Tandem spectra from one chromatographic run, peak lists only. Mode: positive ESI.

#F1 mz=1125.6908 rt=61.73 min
<pre>
471.2438 (5)
843.4924 (5)
899.5126 (35)
900.3317 (3)
955.5751 (53)
1011.5756 (100)
1012.2838 (4)
1067.7306 (35)
</pre>

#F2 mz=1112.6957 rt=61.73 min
<pre>
675.2033 (6)
731.2651 (19)
787.3291 (56)
843.3901 (100)
899.4522 (60)
955.5153 (18)
</pre>

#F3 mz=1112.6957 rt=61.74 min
<pre>
899.5122 (7)
955.5735 (39)
1011.6207 (100)
1012.3962 (4)
1067.6735 (78)
</pre>

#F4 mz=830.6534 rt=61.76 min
<pre>
184.0432 (11)
414.3739 (15)
519.4415 (4)
537.3741 (9)
689.6981 (15)
707.6411 (6)
787.5961 (100)
</pre>

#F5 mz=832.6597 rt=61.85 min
<pre>
654.8153 (53)
774.6722 (77)
790.6643 (100)
</pre>

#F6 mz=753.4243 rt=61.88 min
<pre>
211.1010 (12)
337.2889 (23)
387.2068 (10)
392.1613 (10)
414.3847 (20)
441.2057 (11)
459.2020 (9)
695.5765 (56)
709.6127 (100)
710.4965 (17)
711.5715 (18)
734.6526 (68)
736.6095 (70)
738.8654 (11)
</pre>

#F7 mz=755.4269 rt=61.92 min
<pre>
364.3024 (5)
392.4240 (6)
393.4265 (6)
573.5739 (14)
614.5978 (16)
657.6075 (3)
695.6798 (8)
696.8082 (18)
697.5103 (100)
698.3025 (3)
712.4777 (4)
736.7260 (6)
737.6140 (13)
738.7279 (6)
</pre>

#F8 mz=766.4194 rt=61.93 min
<pre>
95.0851 (4)
120.9662 (4)
149.1323 (3)
164.0082 (6)
184.0728 (21)
252.2680 (9)
264.2679 (100)
282.2780 (10)
339.2879 (14)
340.3560 (3)
588.6130 (4)
625.5127 (18)
668.4686 (10)
725.3937 (4)
</pre>

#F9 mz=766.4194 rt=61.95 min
<pre>
184.1042 (19)
585.5846 (21)
586.6550 (47)
604.5568 (32)
624.6187 (19)
625.6627 (51)
641.6609 (80)
642.8072 (79)
649.5815 (18)
668.4673 (34)
705.5096 (21)
721.8877 (17)
723.6671 (100)
748.7722 (26)
</pre>

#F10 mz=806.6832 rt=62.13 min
<pre>
264.2614 (37)
278.2764 (4)
614.7449 (4)
626.6971 (100)
628.6622 (12)
644.6961 (36)
</pre>

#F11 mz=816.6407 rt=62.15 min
<pre>
184.0976 (58)
309.1450 (14)
348.3283 (38)
350.4055 (27)
465.2298 (18)
533.1398 (21)
565.1912 (12)
578.3525 (25)
672.9434 (18)
675.6028 (25)
718.6337 (51)
773.6547 (100)
797.9695 (34)
798.7722 (27)
</pre>

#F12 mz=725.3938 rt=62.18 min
<pre>
333.3106 (21)
339.9629 (19)
351.3037 (100)
708.2739 (55)
</pre>

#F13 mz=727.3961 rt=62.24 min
<pre>
141.1098 (6)
237.2647 (5)
333.3796 (26)
334.3791 (9)
340.0272 (20)
342.1526 (37)
351.2467 (93)
353.3425 (51)
546.5459 (6)
629.5290 (9)
683.7163 (6)
708.7527 (15)
709.6128 (56)
710.4463 (100)
</pre>

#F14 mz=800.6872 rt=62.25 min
<pre>
184.0470 (13)
620.7441 (6)
659.6763 (34)
741.6162 (4)
757.5999 (5)
782.7354 (100)
</pre>

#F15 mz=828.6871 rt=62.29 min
<pre>
184.0787 (100)
224.0198 (22)
323.0352 (15)
384.3571 (22)
408.4710 (14)
501.5274 (28)
688.3914 (22)
769.5176 (58)
785.3076 (68)
793.7904 (20)
803.8466 (18)
809.8938 (50)
810.8419 (78)
821.8783 (18)
</pre>

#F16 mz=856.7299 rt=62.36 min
<pre>
184.0607 (50)
468.4671 (8)
673.6776 (6)
696.6766 (8)
715.7150 (24)
726.6497 (6)
769.5551 (55)
780.7479 (9)
797.6624 (100)
813.6592 (57)
822.0519 (6)
822.8468 (15)
838.2639 (9)
838.9967 (35)
</pre>

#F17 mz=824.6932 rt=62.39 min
<pre>
439.3697 (4)
633.7534 (4)
641.7739 (7)
642.7061 (16)
643.6997 (36)
644.6293 (100)
646.7010 (20)
661.5557 (18)
662.7433 (59)
663.8126 (5)
765.5707 (43)
781.7264 (6)
788.9429 (6)
805.9788 (5)
</pre>

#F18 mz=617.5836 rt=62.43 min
<pre>
207.2657 (2)
265.2430 (9)
279.2542 (2)
293.2307 (6)
305.3694 (3)
307.3261 (36)
309.3716 (12)
310.3098 (4)
327.3143 (6)
333.3372 (19)
351.3674 (5)
599.5999 (18)
600.5282 (4)
617.5902 (100)
</pre>

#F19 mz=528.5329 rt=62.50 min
<pre>
139.1272 (9)
173.1509 (22)
192.1752 (29)
284.2421 (15)
341.2695 (28)
449.9758 (17)
465.3654 (10)
468.7191 (13)
482.3843 (9)
487.4230 (100)
494.6588 (12)
500.3814 (25)
510.3054 (86)
511.5228 (64)
</pre>

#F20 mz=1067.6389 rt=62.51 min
<pre>
417.2885 (12)
731.2641 (4)
787.3302 (26)
843.3907 (96)
899.4523 (100)
955.5159 (89)
1011.5798 (16)
</pre>

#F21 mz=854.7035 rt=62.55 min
<pre>
106.8575 (4)
184.0730 (100)
228.0851 (5)
241.0199 (4)
290.7647 (4)
323.0777 (5)
402.8771 (5)
406.8100 (5)
598.2616 (4)
630.7384 (4)
638.7872 (4)
683.0888 (4)
</pre>

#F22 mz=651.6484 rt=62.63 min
<pre>
145.1258 (12)
185.1495 (20)
195.2101 (14)
199.1285 (12)
210.1230 (15)
211.0943 (13)
213.1110 (13)
265.2061 (12)
267.2066 (14)
341.3240 (100)
342.2689 (81)
368.2910 (12)
594.6706 (21)
634.7093 (63)
</pre>

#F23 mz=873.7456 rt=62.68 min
<pre>
124.9995 (6)
184.0730 (100)
185.0767 (25)
186.0772 (15)
</pre>

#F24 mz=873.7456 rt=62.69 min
<pre>
184.1120 (92)
401.4613 (47)
430.3186 (47)
466.3340 (84)
506.3741 (45)
507.3548 (70)
515.4417 (33)
537.4717 (100)
589.6804 (61)
617.4033 (39)
639.5227 (32)
789.8147 (66)
831.6155 (31)
843.6876 (62)
</pre>

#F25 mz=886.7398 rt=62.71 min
<pre>
95.0856 (4)
247.2398 (4)
252.2674 (11)
264.2676 (100)
282.2791 (10)
401.1202 (4)
618.6165 (9)
630.6125 (45)
632.6244 (8)
648.6221 (15)
649.5995 (4)
655.7470 (4)
770.5135 (4)
843.3466 (4)
</pre>

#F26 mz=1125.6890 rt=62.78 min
<pre>
475.4588 (25)
497.3705 (12)
503.3673 (27)
527.4527 (30)
588.5371 (16)
600.6357 (25)
648.8095 (31)
651.6106 (28)
817.9331 (10)
870.9520 (30)
954.0475 (12)
1067.7803 (33)
1098.8134 (35)
1107.8942 (100)
</pre>

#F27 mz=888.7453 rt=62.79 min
<pre>
507.5643 (9)
538.6376 (10)
553.6395 (10)
811.0048 (20)
811.7340 (21)
812.8250 (100)
817.8085 (9)
831.1927 (10)
846.6589 (14)
850.7694 (18)
851.6487 (34)
853.0078 (18)
870.9259 (23)
871.9519 (11)
</pre>

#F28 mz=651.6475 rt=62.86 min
<pre>
159.1244 (4)
173.0933 (5)
179.0671 (4)
183.0987 (6)
185.0742 (4)
197.0341 (5)
223.1947 (4)
254.2705 (4)
265.2716 (6)
341.3425 (28)
342.2169 (3)
367.3814 (11)
621.6786 (10)
633.7744 (100)
</pre>

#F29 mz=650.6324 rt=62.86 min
<pre>
265.2372 (4)
385.3795 (3)
620.7048 (16)
632.6596 (100)
</pre>

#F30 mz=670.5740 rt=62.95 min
<pre>
250.2529 (29)
254.2465 (20)
268.2626 (84)
268.8375 (18)
286.2751 (42)
370.8085 (18)
376.0831 (19)
408.4146 (24)
565.6783 (20)
616.5710 (18)
630.5872 (29)
634.6048 (36)
652.6212 (100)
666.5624 (22)
</pre>

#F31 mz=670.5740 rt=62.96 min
<pre>
311.2669 (4)
385.2758 (10)
523.5708 (5)
607.5904 (22)
610.7357 (4)
616.7006 (4)
625.5654 (58)
634.5759 (21)
652.6545 (100)
653.6437 (22)
</pre>

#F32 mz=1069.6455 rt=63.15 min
<pre>
347.1154 (4)
413.7755 (3)
789.3496 (6)
843.3748 (3)
844.3931 (15)
845.3947 (18)
900.4557 (26)
901.4587 (62)
956.5192 (28)
957.5220 (100)
1029.7869 (3)
</pre>

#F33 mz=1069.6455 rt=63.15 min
<pre>
956.6368 (4)
957.6118 (12)
1012.8330 (15)
1013.6785 (100)
</pre>

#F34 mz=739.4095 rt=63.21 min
<pre>
340.0589 (15)
347.3694 (26)
365.3654 (100)
483.4717 (4)
721.7588 (10)
722.4229 (47)
</pre>

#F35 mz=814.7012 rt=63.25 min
<pre>
184.0727 (5)
629.6181 (12)
634.0732 (3)
634.7408 (9)
652.8210 (3)
673.6403 (13)
716.5548 (4)
771.6112 (11)
796.7831 (100)
</pre>

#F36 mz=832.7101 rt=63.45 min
<pre>
184.0414 (30)
311.1440 (11)
475.5184 (38)
539.3375 (10)
614.8204 (12)
669.7451 (28)
670.7811 (75)
691.7914 (24)
745.3420 (11)
751.1825 (25)
751.9042 (13)
773.6202 (100)
787.7993 (10)
789.6268 (57)
</pre>

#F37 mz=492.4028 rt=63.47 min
<pre>
115.0638 (11)
363.7223 (100)
449.5224 (51)
456.4192 (52)
474.5416 (63)
</pre>

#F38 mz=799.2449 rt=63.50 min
<pre>
264.2210 (32)
265.2341 (64)
266.2252 (31)
267.2879 (10)
547.5417 (7)
615.5927 (21)
616.7340 (76)
617.7143 (69)
618.7305 (100)
619.7039 (22)
620.6394 (12)
634.7157 (27)
635.8169 (24)
636.8652 (31)
</pre>

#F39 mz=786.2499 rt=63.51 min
<pre>
184.0418 (100)
209.0146 (11)
557.5089 (19)
603.4233 (14)
619.5778 (15)
645.6159 (26)
651.6889 (12)
688.8071 (22)
715.7953 (19)
726.3878 (20)
727.3873 (19)
728.5187 (12)
768.6866 (82)
776.8695 (39)
</pre>

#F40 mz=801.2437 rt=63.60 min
<pre>
214.1257 (27)
249.2755 (38)
544.1876 (26)
547.4624 (41)
603.6188 (50)
703.8293 (34)
741.8025 (100)
742.7460 (63)
758.5731 (31)
765.6168 (33)
774.7117 (42)
783.3271 (38)
784.2274 (40)
784.9417 (44)
</pre>

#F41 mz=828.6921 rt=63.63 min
<pre>
324.0608 (7)
645.6713 (6)
646.6643 (72)
647.4625 (34)
648.7974 (100)
649.5769 (9)
663.6926 (7)
664.8263 (22)
665.7668 (8)
666.7529 (44)
769.5402 (12)
772.1265 (6)
810.8407 (13)
826.1984 (7)
</pre>

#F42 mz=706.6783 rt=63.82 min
<pre>
184.0728 (100)
327.0764 (4)
407.3174 (4)
409.3304 (5)
453.2183 (6)
454.2208 (9)
579.3569 (3)
580.3651 (13)
601.5158 (4)
</pre>

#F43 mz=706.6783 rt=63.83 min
<pre>
184.0883 (40)
407.4157 (15)
409.3734 (11)
454.5270 (7)
565.7268 (18)
579.4641 (25)
580.4070 (100)
581.3330 (13)
601.6525 (24)
630.8512 (8)
648.6324 (22)
661.6534 (9)
688.6344 (22)
689.6790 (24)
</pre>

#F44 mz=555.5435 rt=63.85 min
<pre>
221.0121 (13)
221.8208 (10)
249.1045 (8)
435.2509 (12)
440.5377 (14)
441.3839 (40)
447.7804 (43)
467.3871 (34)
495.4223 (25)
499.3234 (43)
511.0760 (8)
513.5330 (20)
537.4999 (100)
538.2266 (11)
</pre>

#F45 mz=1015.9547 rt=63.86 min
<pre>
428.4106 (22)
430.3546 (13)
635.6567 (10)
655.6010 (11)
707.5865 (21)
708.6428 (31)
709.5614 (10)
732.7645 (10)
751.6715 (13)
953.0160 (10)
955.7419 (19)
957.4998 (17)
998.0057 (38)
1015.9520 (100)
</pre>

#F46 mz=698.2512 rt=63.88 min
<pre>
149.0445 (71)
167.0549 (20)
209.0108 (5)
221.0837 (100)
225.0423 (92)
227.0217 (6)
239.0942 (52)
281.0504 (31)
285.0091 (3)
295.1022 (29)
299.0609 (47)
313.1127 (5)
355.0688 (8)
369.1199 (8)
</pre>

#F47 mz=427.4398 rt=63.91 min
<pre>
216.2509 (48)
243.2792 (55)
244.2724 (47)
258.1501 (37)
267.3263 (58)
287.2866 (96)
300.3018 (60)
314.3225 (60)
315.3933 (80)
328.3170 (44)
343.3134 (74)
356.3006 (42)
357.3528 (100)
407.4874 (69)
</pre>

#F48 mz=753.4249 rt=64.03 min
<pre>
380.4168 (100)
497.3572 (46)
571.5349 (93)
591.7985 (47)
627.8092 (50)
655.5449 (74)
656.7839 (63)
694.5658 (84)
695.6479 (100)
711.8043 (73)
735.0096 (47)
735.7561 (43)
736.5135 (85)
737.4518 (74)
</pre>

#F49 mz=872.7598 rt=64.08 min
<pre>
184.0417 (6)
184.8821 (4)
466.3172 (5)
598.6295 (24)
652.9237 (4)
710.7083 (4)
731.3726 (2)
752.4781 (2)
766.0405 (2)
812.5413 (3)
836.8601 (3)
837.9067 (4)
854.7614 (9)
872.7593 (100)
</pre>

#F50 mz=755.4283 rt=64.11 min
<pre>
237.2571 (6)
339.9882 (15)
340.9983 (6)
342.1035 (14)
361.4451 (34)
363.4041 (20)
379.4684 (70)
380.4703 (58)
381.4684 (77)
695.6665 (7)
697.5304 (30)
711.5807 (7)
737.1705 (14)
738.3695 (100)
</pre>

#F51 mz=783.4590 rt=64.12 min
<pre>
184.0853 (18)
444.2912 (5)
449.3721 (13)
591.7258 (6)
597.5903 (4)
600.5710 (19)
602.6879 (15)
603.7051 (66)
605.6090 (15)
620.6335 (5)
621.7828 (10)
685.4131 (10)
724.7029 (100)
740.7196 (10)
</pre>

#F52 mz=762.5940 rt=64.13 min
<pre>
184.0795 (100)
185.2117 (7)
233.1225 (5)
376.6885 (4)
381.4348 (8)
478.4688 (7)
496.9818 (5)
509.4098 (7)
532.6400 (5)
622.5085 (4)
689.9514 (8)
690.8970 (16)
719.9392 (5)
731.6493 (4)
</pre>

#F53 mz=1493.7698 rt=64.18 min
<pre>
597.5465 (28)
623.5428 (25)
734.7654 (3)
823.6544 (3)
853.5726 (7)
871.5149 (100)
873.4570 (4)
879.5404 (5)
895.6344 (10)
896.6057 (5)
897.6023 (93)
921.5605 (3)
945.5725 (6)
</pre>

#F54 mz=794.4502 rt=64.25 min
<pre>
264.2795 (45)
444.4312 (4)
602.8162 (3)
614.7688 (100)
616.8325 (9)
632.7344 (34)
764.6335 (4)
</pre>

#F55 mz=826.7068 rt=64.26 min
<pre>
330.7151 (3)
641.7828 (5)
646.8182 (11)
673.6757 (16)
691.6219 (4)
706.8824 (5)
728.7477 (8)
763.7502 (11)
766.9072 (8)
767.7964 (100)
782.2256 (3)
783.6146 (10)
808.8662 (27)
</pre>

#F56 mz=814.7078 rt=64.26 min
<pre>
120.9656 (13)
164.0077 (18)
184.0727 (100)
185.0770 (5)
207.9970 (11)
634.6474 (4)
651.5310 (15)
673.5140 (45)
771.4893 (6)
</pre>

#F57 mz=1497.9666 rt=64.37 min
<pre>
599.5859 (19)
600.6134 (19)
624.5524 (22)
848.5134 (25)
871.6007 (34)
872.6255 (62)
873.5289 (86)
874.5398 (77)
875.5649 (38)
897.6019 (52)
898.5111 (100)
899.5592 (76)
900.5239 (60)
924.4657 (21)
</pre>

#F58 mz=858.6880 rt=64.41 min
<pre>
183.9892 (65)
208.0034 (9)
651.6047 (23)
673.5602 (100)
691.6785 (5)
760.5968 (12)
771.6052 (40)
799.6681 (3)
815.8022 (3)
</pre>

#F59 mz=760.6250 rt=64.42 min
<pre>
184.0728 (100)
185.0765 (13)
369.3352 (23)
370.3389 (27)
392.2915 (4)
393.2949 (4)
</pre>

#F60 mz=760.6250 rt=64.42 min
<pre>
183.9835 (100)
185.0635 (11)
364.2215 (5)
365.3442 (4)
369.4174 (13)
370.3425 (20)
392.3202 (74)
393.2915 (52)
743.6797 (29)
</pre>

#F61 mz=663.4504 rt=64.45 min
<pre>
383.1392 (11)
439.2022 (47)
495.2642 (100)
551.3273 (14)
</pre>

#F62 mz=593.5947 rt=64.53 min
<pre>
310.2002 (18)
327.4040 (44)
328.3548 (4)
341.1137 (8)
353.4080 (4)
415.3067 (5)
475.4932 (5)
496.4685 (4)
521.5378 (8)
547.9693 (4)
575.0713 (14)
575.8101 (7)
576.5186 (4)
593.5905 (100)
</pre>

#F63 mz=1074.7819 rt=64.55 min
<pre>
550.3192 (37)
568.5219 (12)
630.7404 (13)
637.7855 (11)
687.6084 (12)
724.6819 (22)
746.5292 (23)
747.6747 (22)
764.6655 (100)
790.6115 (24)
857.1271 (15)
891.9305 (24)
1015.7543 (11)
1056.8545 (35)
</pre>

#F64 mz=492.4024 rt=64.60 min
<pre>
162.2133 (20)
169.1456 (18)
178.1829 (19)
195.1638 (24)
196.2036 (40)
205.1564 (22)
282.3448 (66)
294.1509 (55)
418.5049 (54)
420.4368 (29)
446.6595 (42)
447.4908 (48)
450.7234 (19)
474.6709 (100)
</pre>

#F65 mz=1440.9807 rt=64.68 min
<pre>
715.5525 (74)
722.5206 (47)
790.5005 (54)
850.6527 (42)
862.7091 (57)
894.2306 (100)
922.5677 (44)
1102.6199 (60)
1217.9813 (47)
1354.8477 (58)
1380.3362 (84)
1384.5908 (61)
1397.2407 (72)
1422.5942 (55)
</pre>

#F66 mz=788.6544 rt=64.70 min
<pre>
184.0775 (100)
273.2019 (6)
392.4557 (13)
393.4659 (10)
394.2786 (12)
400.3231 (8)
448.4141 (10)
488.8004 (6)
585.1050 (6)
647.7892 (10)
690.8433 (5)
753.9462 (5)
770.8403 (19)
772.0394 (7)
</pre>

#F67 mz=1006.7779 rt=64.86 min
<pre>
282.2109 (8)
341.4000 (19)
402.4770 (7)
403.3179 (13)
428.3687 (5)
599.5724 (12)
627.6804 (100)
628.8004 (5)
755.5695 (5)
823.8373 (5)
864.8138 (8)
945.7931 (5)
987.2621 (7)
989.1385 (5)
</pre>

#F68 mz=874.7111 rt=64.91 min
<pre>
183.9989 (100)
184.9583 (22)
185.9953 (9)
609.5139 (4)
610.4269 (3)
</pre>

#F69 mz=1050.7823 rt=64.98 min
<pre>
399.6729 (14)
400.4424 (35)
526.2960 (68)
544.2635 (17)
652.5717 (16)
666.5233 (16)
746.6810 (53)
764.6960 (100)
766.5540 (19)
867.7780 (24)
987.3214 (14)
1018.7518 (16)
1021.8577 (13)
1032.8922 (43)
</pre>

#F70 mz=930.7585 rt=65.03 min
<pre>
280.3511 (13)
533.3701 (11)
558.2911 (12)
659.5853 (13)
665.4601 (16)
674.6356 (9)
742.3759 (21)
777.0026 (8)
781.9408 (6)
822.8547 (29)
829.8147 (8)
911.5710 (13)
913.0437 (100)
</pre>

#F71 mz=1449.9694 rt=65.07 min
<pre>
576.6659 (29)
600.6084 (24)
847.5621 (59)
848.5984 (95)
849.5454 (70)
850.4227 (52)
851.5546 (64)
872.5514 (27)
873.5341 (78)
874.6552 (55)
875.5107 (100)
876.4308 (31)
877.5757 (39)
1431.6448 (29)
</pre>

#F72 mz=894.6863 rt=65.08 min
<pre>
146.9814 (100)
184.0728 (14)
467.2523 (5)
689.6426 (41)
711.6240 (72)
835.6169 (19)
894.6896 (7)
</pre>

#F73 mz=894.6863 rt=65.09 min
<pre>
711.6830 (16)
835.6842 (100)
836.5247 (5)
</pre>

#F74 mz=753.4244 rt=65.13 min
<pre>
339.9318 (12)
361.3193 (47)
364.2470 (44)
365.2648 (12)
379.3319 (67)
389.2700 (16)
390.3900 (12)
392.2740 (100)
393.2806 (41)
694.5952 (42)
707.4779 (16)
734.7361 (19)
735.7023 (37)
736.4664 (28)
</pre>

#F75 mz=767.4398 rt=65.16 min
<pre>
339.9536 (21)
375.4423 (32)
393.3570 (100)
587.6038 (3)
605.9814 (5)
626.0358 (6)
626.6464 (13)
669.4608 (13)
724.6719 (4)
748.8601 (4)
749.7455 (21)
750.4218 (47)
</pre>

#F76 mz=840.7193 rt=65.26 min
<pre>
355.3128 (14)
441.4972 (16)
553.5817 (19)
633.6592 (58)
655.7430 (74)
678.9982 (18)
699.8386 (25)
713.8370 (16)
734.5071 (16)
777.8464 (34)
781.7159 (100)
807.6101 (15)
822.7437 (98)
823.8811 (16)
</pre>

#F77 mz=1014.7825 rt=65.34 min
<pre>
532.5737 (3)
550.5581 (3)
607.6797 (4)
630.6592 (100)
631.5366 (4)
890.9540 (5)
996.0236 (5)
996.9038 (31)
</pre>

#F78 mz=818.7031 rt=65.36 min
<pre>
340.3185 (65)
356.9977 (72)
424.3929 (60)
520.6218 (59)
525.6959 (54)
558.7054 (54)
564.5095 (59)
566.5081 (42)
620.4404 (31)
651.5601 (100)
677.5515 (50)
716.4890 (77)
781.9249 (60)
801.0292 (76)
</pre>

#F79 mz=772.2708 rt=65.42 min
<pre>
103.9170 (4)
149.0444 (60)
167.0552 (16)
184.0726 (20)
221.0838 (100)
225.0421 (94)
239.0944 (43)
281.0504 (26)
295.1022 (22)
299.0611 (52)
369.1212 (7)
562.9106 (4)
622.7559 (4)
674.5182 (5)
</pre>

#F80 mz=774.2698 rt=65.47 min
<pre>
184.1440 (11)
375.3558 (13)
474.2940 (19)
549.1030 (19)
567.5381 (23)
633.7574 (27)
651.5465 (27)
669.9784 (14)
673.4723 (28)
686.8424 (21)
714.8182 (24)
728.8148 (23)
755.8927 (78)
756.9658 (100)
</pre>

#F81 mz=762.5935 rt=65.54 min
<pre>
183.9845 (100)
185.0615 (6)
621.6444 (3)
</pre>

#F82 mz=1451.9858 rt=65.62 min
<pre>
575.5454 (21)
576.5558 (21)
601.6690 (32)
602.6813 (34)
603.6084 (13)
848.5482 (29)
849.5416 (47)
850.6216 (59)
851.5616 (31)
852.6431 (17)
875.5376 (59)
876.5731 (100)
877.5837 (45)
878.4612 (20)
</pre>

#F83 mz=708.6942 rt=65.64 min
<pre>
184.0723 (3)
439.2000 (4)
495.2644 (63)
551.3276 (100)
607.3901 (71)
663.4539 (15)
</pre>

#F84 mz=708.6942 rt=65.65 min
<pre>
333.6604 (3)
382.9390 (5)
408.3643 (4)
423.4213 (3)
427.5164 (3)
431.1195 (5)
621.5134 (4)
653.1686 (10)
664.5388 (100)
665.5724 (5)
690.7443 (6)
691.7377 (8)
692.6292 (3)
</pre>

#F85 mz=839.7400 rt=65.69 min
<pre>
107.0853 (7)
145.1531 (6)
184.0728 (100)
185.0751 (8)
195.0901 (6)
238.1060 (6)
240.1251 (11)
264.2689 (6)
315.2249 (6)
386.0449 (6)
410.0822 (6)
444.2559 (6)
563.6483 (6)
774.5370 (11)
</pre>

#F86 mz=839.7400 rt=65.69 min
<pre>
629.6384 (45)
641.8109 (46)
654.7207 (47)
659.7729 (39)
670.7856 (39)
677.5400 (57)
697.7405 (48)
726.8125 (50)
752.1259 (61)
753.3506 (39)
758.1448 (73)
796.7562 (36)
807.7178 (84)
821.8717 (100)
</pre>

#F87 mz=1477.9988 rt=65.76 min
<pre>
851.6052 (53)
852.6216 (27)
872.5935 (24)
873.5912 (27)
874.5153 (48)
875.5908 (69)
876.6678 (100)
877.5951 (50)
878.6288 (43)
879.5441 (33)
899.6206 (41)
900.5682 (47)
901.5288 (55)
902.6044 (36)
</pre>

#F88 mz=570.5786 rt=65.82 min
<pre>
185.0529 (15)
199.1272 (33)
213.1345 (27)
395.3951 (65)
409.4163 (100)
423.4841 (41)
507.5732 (4)
525.6201 (24)
535.8013 (3)
551.5190 (4)
552.8314 (24)
553.6261 (39)
</pre>

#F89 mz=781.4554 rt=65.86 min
<pre>
340.0789 (17)
389.3818 (43)
407.4215 (100)
738.6859 (3)
763.5212 (11)
764.4094 (47)
</pre>

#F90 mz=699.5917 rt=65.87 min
<pre>
269.2590 (5)
357.3177 (51)
375.3209 (11)
429.3286 (100)
430.8470 (4)
681.5831 (42)
682.3563 (4)
682.9724 (4)
</pre>

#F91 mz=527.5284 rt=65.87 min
<pre>
339.3897 (7)
419.3839 (3)
445.7323 (3)
509.5609 (100)
510.2690 (6)
</pre>

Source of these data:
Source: Mus musculus
Instrument: LTQ Orbitrap Velos
Study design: Lipidomics of C57BL/6J mouse cortex after infection with wild-type West Nile virus, an E218A mutant, or mock inoculation with PBS. Samples were collected at 1, 2, 4 and 6 days after infection with 5 mice per group.
Sample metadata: strain: C57BL/6J; time: 4 days; treatment: mock (PBS); method: LC-MS/MS lipidomics, positive mode, C18 150 mm; material: brain cortex; extract: MPLEx chloroform/methanol, lipid phase
Study: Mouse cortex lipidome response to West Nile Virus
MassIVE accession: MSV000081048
